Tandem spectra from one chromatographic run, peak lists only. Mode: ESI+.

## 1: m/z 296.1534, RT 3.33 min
294.1404:38 251.0805:98 233.0712:100 232.9250:36 208.0523:47 206.0946:44 189.0419:35

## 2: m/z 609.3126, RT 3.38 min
609.3104:100 528.2888:6 527.2872:13 503.6739:3 404.2195:5 403.2117:13 262.9240:3 258.0821:3 237.1220:4 175.1182:3 143.1125:3 129.1058:3 120.0789:4 84.0458:4

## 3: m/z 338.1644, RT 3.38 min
338.1609:100 335.6533:39 312.9094:17 306.0652:21 294.1557:17 261.0846:14 258.1522:14 234.0678:16 155.0722:12 133.0696:13 107.0478:16 86.0968:20 84.0800:16

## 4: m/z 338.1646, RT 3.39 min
338.1617:100 336.2310:35 336.1603:40 335.6620:49 312.9135:33 278.0738:69 266.0714:28 252.0835:28 238.1196:34 84.0788:43

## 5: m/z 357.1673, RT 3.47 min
357.1666:100 335.6568:22 335.1442:15 325.0781:13 321.0792:17 313.1423:18 313.1034:15 245.1820:16 241.0755:13 219.0663:14 196.0960:23 181.0482:20 180.0655:13 74.0236:14

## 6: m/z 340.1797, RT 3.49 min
340.1771:100 338.1680:5 337.6718:17 323.0968:8 307.0708:4 306.0634:6 218.0975:4 207.0550:3 177.1137:3 174.0698:3 164.0724:7 133.0848:3 120.0819:4 90.0606:3

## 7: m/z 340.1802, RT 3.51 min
340.1778:100 337.6682:33 323.0924:22 315.6647:7 308.0635:17 307.0694:13 306.0700:39 294.0669:20 278.0685:8 166.0745:7 165.0747:20 164.0681:25 144.0728:7 126.0897:7

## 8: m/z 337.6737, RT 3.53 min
337.6693:8 323.0922:10 321.1496:7 306.0711:9 294.0666:8 293.1504:6 233.0719:6 218.0959:9 182.0804:36 174.0718:7 165.0721:9 164.0705:100 136.0732:18 124.0744:20

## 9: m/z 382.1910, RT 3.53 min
382.1878:100 380.2421:2 380.1873:5 380.1511:2 379.6783:7 357.6674:4 357.1624:2 303.1370:3 261.1278:2 238.0869:2 229.1245:2 177.1072:2 98.0589:2 70.0634:2

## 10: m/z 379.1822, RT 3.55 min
379.1822:100 303.1468:19 263.0794:20 194.0739:18 184.0711:29 183.0775:26 180.0984:40 180.0790:24 177.1051:19 170.0543:28 124.0776:23 121.0835:28 120.0790:39 70.0654:23

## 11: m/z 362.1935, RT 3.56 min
362.1903:100 360.6873:1 360.1840:4 359.6846:12 359.1827:3 337.6709:2 337.1682:1 277.0905:1 233.0711:2 177.1088:1 168.0759:1 144.0762:1 133.0848:4 89.0580:5

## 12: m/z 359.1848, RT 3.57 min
359.1818:100 337.1688:22 321.1180:5 284.1362:5 277.0926:6 262.1243:5 251.0807:4 240.1114:7 233.0678:8 218.1014:4 196.0850:4 177.1128:4 133.0859:6 89.0583:6

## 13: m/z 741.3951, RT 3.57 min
741.3877:100 644.0070:15 622.0355:14 559.4979:6 552.6685:6 473.0567:6 463.1992:8 391.1556:10 300.1825:5 291.0888:6

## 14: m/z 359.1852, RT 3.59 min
359.1812:93 337.6677:40 337.1629:39 277.0972:58 233.0650:55 218.0979:56 207.0527:57 189.0422:45 145.0160:65 100.9899:49 93.0701:47 89.0601:40 86.0963:100 84.9577:37

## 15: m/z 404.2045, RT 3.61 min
404.2012:100 402.2264:1 401.6938:3 401.1920:4 392.1976:1 387.1976:1 349.1825:1 323.1023:2 303.1103:1 244.1327:2 177.0721:1 137.0568:2 125.0703:1 99.9849:2

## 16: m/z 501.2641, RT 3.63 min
501.2579:100 499.2527:6 498.7515:24 498.2473:23 475.2322:3 459.1479:4 434.1761:4 375.1964:3 361.1746:5 271.0610:4 195.1213:4 113.0581:5 109.0633:3 99.0446:4

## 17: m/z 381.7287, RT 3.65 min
380.1311:47 359.6902:100 359.1805:55 284.1365:53 262.1242:51 251.0797:64 230.1104:43 188.1000:42 177.1111:99 176.1138:46 144.0772:54 133.0843:84 124.0764:55 89.0566:60

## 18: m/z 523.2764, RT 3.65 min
523.2720:100 521.2574:4 520.7657:10 520.2646:15 447.2431:1 385.1824:1 348.1616:1 243.1252:2 177.1116:2 155.0681:2 151.0945:1 133.0840:4 133.0652:1 89.0594:2

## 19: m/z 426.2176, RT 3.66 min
426.2141:100 423.7075:5 423.2029:2 391.1972:1 347.1741:1 331.1679:1 311.0941:1 305.1594:2 183.0762:1 180.1023:3 168.0988:1 110.0724:1 99.0418:1 89.0607:1

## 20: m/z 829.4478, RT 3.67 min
829.4404:100 764.2849:1 631.4221:1 622.0297:2 616.8751:1 589.1771:1 412.1776:1 373.1461:1 209.0768:1 158.9634:1

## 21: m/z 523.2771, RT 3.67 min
523.2722:100 521.7628:2 521.2622:6 520.7639:12 520.2639:21 443.6776:2 440.1654:1 393.2062:2 313.1150:1 262.1343:2 227.1739:3 155.0699:2 133.0848:5 120.0781:1

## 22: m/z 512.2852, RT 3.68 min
510.2960:40 509.2942:100 427.2234:7 415.2788:6 414.2715:16 413.2687:29 394.2121:6 388.1910:5 349.1862:14 221.1284:10 217.1026:7 129.0511:5 116.0700:6 89.0603:14

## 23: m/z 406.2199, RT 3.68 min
406.2166:100 404.7136:1 404.2086:2 403.7096:4 403.2075:2 177.1104:1 144.0772:1 133.0845:1 89.0586:2

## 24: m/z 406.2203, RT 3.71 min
406.2161:100 404.2065:1 403.7100:8 403.2057:3 359.1558:1 327.1236:1 277.0997:1 275.1354:1 272.1025:1 240.1068:1 177.1087:1 144.0776:1 133.0867:2 89.0606:2

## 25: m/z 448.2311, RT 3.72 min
448.2281:100 445.7172:3 445.2187:5 423.1663:2 405.1555:2 387.1451:3 377.1650:2 360.1577:1 359.1489:4 343.1633:2 341.1446:3 244.0938:5 202.0694:2 180.1017:1

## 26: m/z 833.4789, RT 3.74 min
833.4724:100 829.4429:1 177.1103:1 133.0865:1

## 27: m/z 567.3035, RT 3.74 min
567.2979:100 565.7900:1 565.2928:5 565.1839:1 564.7936:9 564.2905:17 556.3079:1 437.2325:1 263.1451:1 239.1468:1 177.1120:1 155.0700:1 133.0843:4 89.0589:2

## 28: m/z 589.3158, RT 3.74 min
589.3120:100 587.7832:1 587.3051:4 587.2411:1 586.8063:11 586.3040:14 569.2286:1 568.8220:1 393.2137:2 221.1371:1 180.1012:3 177.1132:2 133.0855:4 89.0579:1

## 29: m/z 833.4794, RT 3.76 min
833.4726:100 829.4235:1 746.2767:1 177.1153:1 133.0829:1

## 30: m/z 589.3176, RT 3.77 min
589.3119:100 587.8069:1 587.3064:6 586.8039:7 586.3023:16 578.3187:1 327.2029:2 287.1512:2 283.1732:1 195.1217:1 177.1122:1 134.0879:1 133.0844:4 89.0587:2

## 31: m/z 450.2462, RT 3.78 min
450.2430:100 448.2325:2 447.7375:5 447.2354:6 177.1114:1 166.0881:1 144.0762:1 133.0843:1 89.0590:1

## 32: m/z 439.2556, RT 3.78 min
265.1604:6 221.1380:18 188.1017:16 178.1162:6 177.1109:54 166.0890:24 155.0967:6 144.0757:50 134.0891:7 133.0844:100 122.0616:5 102.0671:9 90.0626:6 89.0585:86

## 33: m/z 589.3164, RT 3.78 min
589.3113:100 587.8085:1 587.3050:5 586.8065:9 586.3041:18 305.1595:1 287.1496:1 177.1091:1 133.0852:3 89.0578:2 87.0431:1

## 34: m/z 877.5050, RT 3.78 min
877.4982:100 873.5523:1 178.1122:1 133.0837:1 89.0568:1

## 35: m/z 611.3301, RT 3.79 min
611.3239:100 609.3267:7 608.8220:9 608.3162:16 525.5758:2 481.2544:3 458.2261:2 357.1800:2 261.1283:2 199.0993:2 178.1137:2 177.1139:2 133.0858:7 89.0581:6

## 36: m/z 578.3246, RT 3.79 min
547.2703:17 481.2616:31 438.2375:16 437.2368:32 393.2104:47 349.1824:38 305.1576:38 261.1303:41 217.1012:22 177.1124:27 155.0688:19 133.0851:94 131.0670:17 89.0580:100

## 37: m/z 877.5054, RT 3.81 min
877.4998:100 874.5508:1 353.2104:1 133.0855:1

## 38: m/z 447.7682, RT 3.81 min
445.2447:12 433.2055:9 425.2249:38 321.1204:9 265.1662:9 240.1106:11 232.1277:12 188.1081:11 177.1106:52 166.0899:42 144.0774:68 134.0881:10 133.0844:100 89.0584:94

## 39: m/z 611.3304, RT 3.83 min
611.3246:100 609.8194:1 609.3223:4 608.8182:9 608.3179:14 349.1819:1 305.1565:1 261.1307:1 239.1485:1 177.1103:1 133.0853:3 131.0681:1 99.0430:1 89.0580:3

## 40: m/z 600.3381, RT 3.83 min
598.3515:44 597.3482:100 525.2849:18 481.2610:20 437.2376:25 393.2057:35 349.1807:18 305.1545:29 287.1502:16 261.1296:21 199.0963:13 177.1103:27 133.0843:32 89.0587:39

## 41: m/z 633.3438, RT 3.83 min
633.3384:100 631.3267:7 630.8281:10 630.3255:16 472.2575:2 327.2044:2 283.1756:2 239.1510:2 221.1379:2 188.1055:3 177.1093:6 133.0858:8 131.0712:2 89.0579:6

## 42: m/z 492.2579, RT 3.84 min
492.2558:100 490.1784:7 262.1651:7 261.1599:12 233.1645:12 180.1048:9 177.1110:10 144.0775:8 133.0867:12 120.0796:10 116.0681:6 111.0420:6 89.0584:9 86.0950:7

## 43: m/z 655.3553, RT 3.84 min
655.3509:100 653.3416:11 653.2520:1 652.8467:12 652.3406:22 644.3598:1 622.0368:1 591.3190:1 507.2779:1 437.2379:1 349.1772:1 305.1579:4 133.0847:2 89.0577:2

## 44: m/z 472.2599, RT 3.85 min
472.2563:100 470.2509:1 469.7503:4 469.2477:6 177.1110:1 166.0879:1 144.0759:1 133.0841:1 89.0585:2

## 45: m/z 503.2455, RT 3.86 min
481.2409:11 480.7414:48 480.2374:100 473.2618:10 472.7614:20 472.2580:99 469.2443:12 458.2309:12 436.2176:8 277.0888:11 251.0785:7 166.0882:8 133.0875:9 89.0587:10

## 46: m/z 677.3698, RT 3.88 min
677.3646:100 675.8597:2 675.3578:5 674.8595:11 674.3576:22 663.3251:1 565.2851:1 502.7640:1 437.2412:2 393.2032:4 349.1800:1 177.1080:2 133.0846:6 89.0584:1

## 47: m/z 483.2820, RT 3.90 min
309.1865:4 265.1623:5 221.1372:17 210.1146:7 188.1019:13 178.1132:4 177.1110:52 166.0892:29 144.0761:52 134.0890:10 133.0848:100 131.0685:6 124.0789:7 89.0585:75

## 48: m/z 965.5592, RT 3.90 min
965.5507:100 963.3661:1 962.6171:1 918.7338:1 838.2988:1 644.0065:1 545.2680:1 355.0485:1 133.0843:1 89.0577:1

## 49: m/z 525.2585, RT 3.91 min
503.2530:8 502.7559:33 502.2531:100 495.2797:10 494.7676:37 494.2700:63 491.2610:8 480.7376:10 480.2358:11 233.0694:12 177.1124:7 166.0858:8 144.0745:10 133.0838:14

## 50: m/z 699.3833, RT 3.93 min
699.3764:100 697.8671:2 697.3698:6 696.8705:15 696.3707:17 688.3857:2 644.0046:3 481.2570:2 349.1821:3 305.1569:2 283.1722:2 177.1106:3 133.0842:3 89.0588:4

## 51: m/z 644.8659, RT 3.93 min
641.3717:41 525.2918:25 481.2623:40 437.2357:36 393.2090:76 333.0613:63 311.0805:25 305.1552:28 261.1360:33 222.1404:23 177.1113:30 133.0842:100 89.0577:78 87.0438:24

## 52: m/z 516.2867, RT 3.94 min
516.2828:100 514.2759:1 513.7758:3 513.2733:4 177.1112:1 166.0885:1 144.0762:1 133.0842:1 89.0588:1

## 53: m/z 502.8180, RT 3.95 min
283.1763:7 265.1639:9 221.1374:24 210.1145:11 188.1016:16 177.1110:71 166.0889:37 144.0757:69 134.0891:8 133.0847:100 124.0811:6 102.0662:7 89.0590:78 87.0423:9

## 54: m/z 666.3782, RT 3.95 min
666.3707:25 525.2880:23 481.2575:30 437.2348:35 393.2106:16 349.1823:21 331.1751:13 305.1575:29 261.1295:17 217.1027:16 177.1116:44 133.0836:100 89.0586:33 87.0423:13

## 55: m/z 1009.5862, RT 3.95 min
1009.5792:100 1006.6467:2 1005.6328:2 763.0945:1 674.8557:1 89.0588:1

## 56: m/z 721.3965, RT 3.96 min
721.3903:100 719.8898:2 719.3831:9 718.8873:14 718.3833:13 710.3998:3 481.2633:2 437.2332:2 393.2040:2 375.2025:2 303.1713:2 177.1091:2 133.0855:9 89.0575:8

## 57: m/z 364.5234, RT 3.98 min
349.8385:20 321.1202:41 303.1081:32 277.0940:73 262.1211:19 251.0799:100 240.1090:36 233.0678:67 218.0970:43 207.0528:38 196.0854:57 189.0410:29 174.0715:56 89.0584:20

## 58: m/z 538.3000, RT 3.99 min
538.2963:100 536.2910:1 535.7875:2 535.2865:3 177.1113:1 166.0890:1 144.0761:1 133.0846:1 89.0587:1

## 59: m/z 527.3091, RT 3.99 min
265.1621:6 232.1314:10 221.1374:18 210.1166:11 188.1013:27 178.1136:6 177.1111:62 166.0885:48 144.0760:65 134.0881:8 133.0847:100 131.0690:8 89.0590:62 87.0425:6

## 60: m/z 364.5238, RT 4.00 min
350.1779:67 321.1212:42 277.0913:96 259.0810:43 251.0773:100 240.1093:48 233.0685:81 218.0990:78 207.0539:54 196.0831:81 189.0417:59 174.0704:50 139.0499:43 89.0582:44

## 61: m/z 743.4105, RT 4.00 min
743.4037:100 741.4022:5 740.8940:8 740.3976:9 644.0006:2 525.2856:2 437.2343:2 415.2520:2 375.2044:2 371.2279:2 327.2016:2 177.1135:10 133.0864:11 89.0577:5

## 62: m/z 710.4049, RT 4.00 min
710.3984:12 707.3792:12 525.2880:17 481.2634:18 437.2346:19 393.2050:25 349.1829:25 305.1573:14 287.1540:12 261.1321:17 177.1121:31 133.0846:100 131.0689:11 89.0584:47

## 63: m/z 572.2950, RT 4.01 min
569.8014:9 569.3030:15 568.8032:7 548.2942:6 547.2803:16 546.7816:28 546.2775:65 539.2969:17 538.8019:51 538.2958:100 523.2830:6 458.7239:6 137.0594:8 133.0836:12

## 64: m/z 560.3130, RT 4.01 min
560.3093:100 558.3027:1 557.8023:2 557.3019:4 188.1028:1 177.1116:1 166.0886:1 144.0759:1 133.0847:2 89.0585:1

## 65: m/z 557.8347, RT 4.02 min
549.8172:11 549.3190:15 276.1520:9 254.1425:17 232.1287:26 221.1374:19 210.1152:32 188.1027:59 178.1146:9 177.1110:51 166.0894:87 144.0759:97 133.0846:100 89.0582:57

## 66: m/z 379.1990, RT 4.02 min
379.1968:100 365.1466:8 321.1239:7 277.0946:10 251.0799:12 249.1164:6 240.1109:13 233.0681:9 218.1003:11 207.0516:8 196.0827:8 174.0710:6 163.0281:6 89.0579:7

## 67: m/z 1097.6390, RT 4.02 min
1097.6315:100 1093.6631:2 643.9973:2 603.5505:2

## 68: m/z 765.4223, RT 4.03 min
765.4196:100 763.9161:8 763.4066:10 762.9150:17 762.4070:12 465.1990:6 464.2068:19 339.1168:15 305.1512:5 303.1693:27 180.1007:7 177.1091:12 133.0844:20 89.0591:14

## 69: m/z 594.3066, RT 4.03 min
591.3188:7 570.2918:5 569.2975:12 568.7914:42 568.2919:71 561.8160:6 561.3084:17 560.8118:71 560.3098:100 546.2817:6 177.1117:5 144.0766:4 133.0862:4

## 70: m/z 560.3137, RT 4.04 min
560.3096:100 558.3044:1 557.8016:2 557.2991:4 221.1367:1 210.1160:1 188.1033:1 177.1115:3 166.0897:1 144.0761:2 133.0848:6 124.0795:1 102.0669:1 89.0585:3

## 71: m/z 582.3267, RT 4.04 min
582.3221:100 580.3167:1 579.8182:2 579.3149:4 232.1291:1 210.1147:1 188.1023:2 177.1116:1 166.0891:2 144.0763:2 133.0845:2 89.0593:1

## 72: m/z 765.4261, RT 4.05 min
765.4188:100 763.4139:9 762.9175:13 762.4069:21 754.9255:6 465.2017:8 464.2019:24 339.1195:7 304.1748:6 303.1696:28 221.1388:5 177.1113:11 133.0847:15 89.0580:6

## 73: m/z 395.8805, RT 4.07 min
395.8785:16 394.2039:59 393.8721:100 321.1213:7 306.1517:6 277.0943:10 271.1267:6 262.1228:10 251.0812:7 233.0692:7 218.0969:10 196.0849:19 174.0741:6 89.0587:19

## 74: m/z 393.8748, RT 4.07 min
393.8720:100 391.1682:5 379.1929:6 365.1471:7 284.1439:11 277.0979:7 262.1249:6 251.0802:12 240.1112:12 233.0697:11 218.0962:8 196.0828:9 133.0874:6 89.0594:5

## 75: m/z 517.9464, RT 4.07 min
517.9421:100 516.2727:42 515.9333:44 515.2754:3 481.2559:3 437.2285:4 393.2062:6 349.1791:4 305.1596:4 261.1346:4 180.1023:3 177.1108:7 133.0844:9 89.0594:10

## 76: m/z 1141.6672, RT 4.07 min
1141.6561:100 1137.7079:3 596.7637:2 591.3129:3 463.1851:2

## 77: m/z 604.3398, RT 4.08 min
604.3356:100 602.3325:1 601.8312:2 601.3282:4 232.1288:1 210.1149:1 188.1021:1 177.1108:2 166.0889:2 144.0764:2 133.0846:3 89.0584:2

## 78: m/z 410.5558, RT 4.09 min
408.8814:100 365.1520:5 321.1205:10 284.1365:6 277.0989:9 251.0789:12 240.1120:12 233.0703:13 218.0967:11 207.0514:5 196.0853:10 189.0390:5 133.0843:12 89.0596:14

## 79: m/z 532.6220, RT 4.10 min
532.6168:100 530.9442:23 530.6109:38 525.2874:5 481.2610:8 437.2371:8 393.2057:4 305.1532:4 177.1105:4 173.0784:4 144.0772:4 133.0866:11 111.0428:4 89.0589:11

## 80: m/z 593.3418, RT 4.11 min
593.3333:30 591.3177:8 470.2597:5 469.2553:17 468.2494:22 467.2401:5 466.2334:6 345.1758:21 344.1721:100 343.1652:97

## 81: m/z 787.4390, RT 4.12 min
787.4344:100 785.4225:10 784.9269:10 784.4156:20 626.3473:10 593.3378:6 488.2025:20 463.2203:6 327.2027:6 239.1523:8 177.1107:17 137.0570:8 133.0843:50 89.0590:25

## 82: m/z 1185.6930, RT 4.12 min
1185.6835:28 595.3376:8 594.3362:34 593.3311:100 592.3248:10 591.3188:32

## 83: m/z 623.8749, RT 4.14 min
622.0287:100 133.0848:5

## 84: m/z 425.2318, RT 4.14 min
425.2294:66 423.2227:100 277.0964:5 180.1015:4 177.1106:9 144.0744:8 133.0845:10 89.0584:12

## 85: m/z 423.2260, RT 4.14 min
423.2228:100 393.2061:6 262.1255:5 240.1159:5 180.1012:13 177.1111:22 166.0887:9 146.0932:6 144.0769:16 133.0847:41 124.0806:15 102.0676:5 89.0582:26 80.0516:7

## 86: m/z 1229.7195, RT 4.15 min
1229.7067:100 1226.6128:4 1225.7703:4 644.0057:6 637.3041:15 613.2985:4 595.3400:4 593.3259:4

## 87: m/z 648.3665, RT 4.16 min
648.3759:100 646.3867:2 645.8771:2 645.3663:4 637.3832:1 254.1475:1 232.1338:1 210.1204:2 188.1069:3 177.1155:2 166.0929:3 144.0792:3 133.0876:3 89.0608:2

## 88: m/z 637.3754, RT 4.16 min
276.1628:7 265.1697:11 254.1476:13 232.1328:23 221.1418:24 210.1201:27 188.1065:46 177.1150:55 175.0990:8 166.0926:55 144.0789:54 134.0912:10 133.0877:100 89.0607:65

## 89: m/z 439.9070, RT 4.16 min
439.9132:100 438.2419:59 437.9078:77 177.1150:4 166.0920:4 144.0790:4 133.0879:7 89.0606:6

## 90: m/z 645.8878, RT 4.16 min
645.8853:42 644.0224:19 637.3832:13 276.1607:14 254.1461:17 232.1346:21 221.1431:20 210.1201:38 188.1066:60 177.1150:48 166.0925:63 144.0785:43 133.0876:100 89.0607:48

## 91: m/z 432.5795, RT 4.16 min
221.1420:14 218.1037:13 210.1195:11 196.0877:10 188.1056:22 177.1152:75 174.0747:22 166.0927:55 152.0624:16 144.0789:78 143.0687:12 137.0649:30 133.0876:100 89.0609:91

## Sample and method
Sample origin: Homo sapiens
Instrument: maXis
Preparation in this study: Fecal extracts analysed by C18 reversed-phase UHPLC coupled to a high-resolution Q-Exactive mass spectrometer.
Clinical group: ulcerative colitis
Material: feces
Dataset: IBD Severity Part 2 Human Samples
Keywords: Human, IBD, Fecal, Serum
Repository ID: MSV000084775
